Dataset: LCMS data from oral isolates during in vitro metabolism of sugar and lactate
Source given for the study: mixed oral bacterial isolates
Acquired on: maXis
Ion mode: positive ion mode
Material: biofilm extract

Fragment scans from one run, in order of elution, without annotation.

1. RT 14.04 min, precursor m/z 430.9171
-----
95.091 [141]
158.966 [397]
160.112 [105]
166.981 [89]
168.001 [127]
202.166 [121]
214.155 [129]
225.886 [87]
226.951 [999]
251.075 [75]
254.979 [87]
255.103 [89]
270.972 [111]
294.936 [89]
295.028 [89]
295.097 [87]
302.195 [93]
319.051 [99]
349.246 [99]
362.918 [161]
364.984 [115]
385.347 [105]
393.299 [127]
415.282 [72]
428.423 [95]
429.235 [79]
429.324 [79]
429.383 [87]
-----

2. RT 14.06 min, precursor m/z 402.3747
-----
104.033 [107]
129.985 [124]
132.080 [49]
150.093 [483]
150.126 [105]
173.139 [113]
197.966 [83]
216.925 [58]
226.952 [212]
239.183 [116]
246.115 [86]
246.277 [90]
265.962 [265]
287.951 [113]
298.962 [86]
336.992 [83]
337.098 [101]
354.982 [96]
362.919 [64]
371.085 [56]
400.185 [68]
400.307 [73]
400.384 [56]
402.372 [999]
-----

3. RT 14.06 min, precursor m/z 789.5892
-----
96.089 [106]
136.114 [102]
150.129 [111]
151.131 [181]
163.105 [99]
164.156 [122]
165.147 [108]
167.998 [124]
179.111 [124]
181.082 [136]
184.072 [99]
226.948 [135]
241.206 [124]
243.067 [118]
244.977 [100]
310.924 [97]
400.260 [109]
406.415 [100]
518.969 [99]
653.276 [97]
702.415 [106]
709.382 [111]
747.583 [109]
749.508 [104]
787.585 [219]
787.657 [226]
787.697 [118]
789.592 [999]
-----

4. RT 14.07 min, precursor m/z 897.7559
-----
136.121 [172]
150.128 [254]
226.955 [231]
239.244 [155]
245.219 [152]
294.943 [164]
300.230 [158]
311.264 [155]
313.029 [143]
317.205 [245]
319.223 [161]
368.876 [178]
379.920 [164]
393.228 [178]
466.540 [187]
491.951 [213]
498.919 [152]
499.232 [193]
541.395 [178]
593.487 [155]
784.720 [155]
833.823 [158]
844.054 [158]
855.675 [202]
871.072 [164]
893.718 [225]
895.736 [336]
897.753 [999]
-----

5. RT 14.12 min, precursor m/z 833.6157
-----
106.952 [144]
132.982 [134]
135.011 [197]
150.125 [610]
151.130 [153]
173.082 [139]
207.177 [137]
217.102 [230]
218.108 [139]
226.951 [213]
264.272 [137]
282.282 [165]
286.989 [167]
309.995 [167]
336.817 [146]
339.027 [155]
361.147 [223]
452.356 [139]
471.110 [137]
473.101 [218]
578.112 [148]
697.502 [148]
794.462 [227]
794.470 [204]
795.472 [179]
831.576 [160]
831.627 [181]
833.612 [999]
-----

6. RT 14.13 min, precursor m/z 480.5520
-----
98.111 [111]
116.051 [135]
118.090 [135]
162.046 [125]
211.039 [105]
216.929 [219]
228.270 [122]
229.233 [111]
240.267 [122]
250.256 [118]
252.266 [120]
260.945 [111]
310.310 [210]
311.311 [131]
364.904 [105]
398.236 [125]
400.957 [107]
405.345 [107]
421.216 [138]
423.212 [109]
439.145 [105]
441.323 [155]
443.327 [144]
477.421 [118]
478.405 [227]
478.438 [295]
478.538 [129]
480.547 [999]
-----

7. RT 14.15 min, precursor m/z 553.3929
-----
102.089 [61]
129.988 [62]
135.101 [66]
169.106 [69]
197.046 [85]
212.243 [66]
225.162 [59]
226.961 [60]
228.234 [59]
247.196 [60]
254.274 [61]
282.275 [75]
286.315 [63]
298.346 [110]
313.175 [167]
350.191 [70]
489.451 [69]
508.534 [68]
513.404 [69]
542.877 [83]
550.528 [61]
550.626 [999]
551.337 [130]
551.441 [60]
551.501 [62]
551.555 [72]
551.631 [673]
553.389 [442]
-----

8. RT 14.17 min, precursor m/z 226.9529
-----
110.107 [394]
111.116 [326]
128.138 [326]
129.142 [394]
142.123 [367]
158.965 [999]
166.156 [476]
170.083 [326]
184.091 [340]
184.203 [422]
184.891 [279]
185.108 [442]
186.086 [245]
211.128 [367]
225.138 [367]
225.201 [292]
-----

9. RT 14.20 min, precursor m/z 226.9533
-----
111.111 [694]
125.130 [777]
129.147 [652]
142.158 [624]
150.956 [416]
158.958 [444]
184.988 [791]
185.107 [500]
185.211 [999]
188.133 [416]
198.108 [722]
199.115 [708]
208.171 [624]
209.172 [430]
210.108 [458]
225.140 [666]
-----

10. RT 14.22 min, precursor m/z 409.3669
-----
135.001 [100]
135.117 [116]
148.123 [71]
150.131 [98]
163.064 [96]
164.141 [84]
188.155 [73]
201.164 [87]
204.088 [94]
221.172 [98]
240.171 [74]
255.933 [96]
257.106 [76]
270.965 [109]
270.987 [91]
271.060 [100]
271.236 [94]
272.060 [116]
311.236 [87]
349.178 [89]
352.324 [82]
393.347 [133]
394.392 [127]
395.386 [116]
407.201 [85]
407.310 [80]
407.367 [125]
409.364 [999]
-----

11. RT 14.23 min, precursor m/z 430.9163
-----
95.083 [128]
98.101 [85]
136.112 [94]
150.126 [139]
158.962 [139]
165.075 [104]
165.091 [122]
217.109 [107]
226.951 [999]
247.161 [85]
289.191 [157]
294.935 [120]
303.244 [124]
307.040 [91]
343.301 [87]
345.196 [109]
362.930 [85]
371.326 [102]
385.343 [102]
390.206 [126]
390.373 [170]
391.375 [131]
395.243 [100]
428.237 [100]
428.311 [104]
429.325 [96]
429.340 [87]
429.383 [131]
-----

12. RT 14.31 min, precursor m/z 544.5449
-----
133.977 [146]
135.005 [456]
150.130 [317]
159.121 [127]
173.082 [132]
204.080 [141]
209.080 [134]
270.976 [376]
271.975 [139]
294.953 [122]
298.079 [132]
308.294 [127]
310.312 [999]
311.313 [534]
342.886 [139]
380.235 [148]
407.966 [134]
420.877 [127]
497.369 [132]
500.393 [150]
501.398 [127]
504.330 [167]
504.423 [127]
541.545 [197]
542.372 [146]
542.467 [237]
542.571 [188]
544.541 [346]
-----
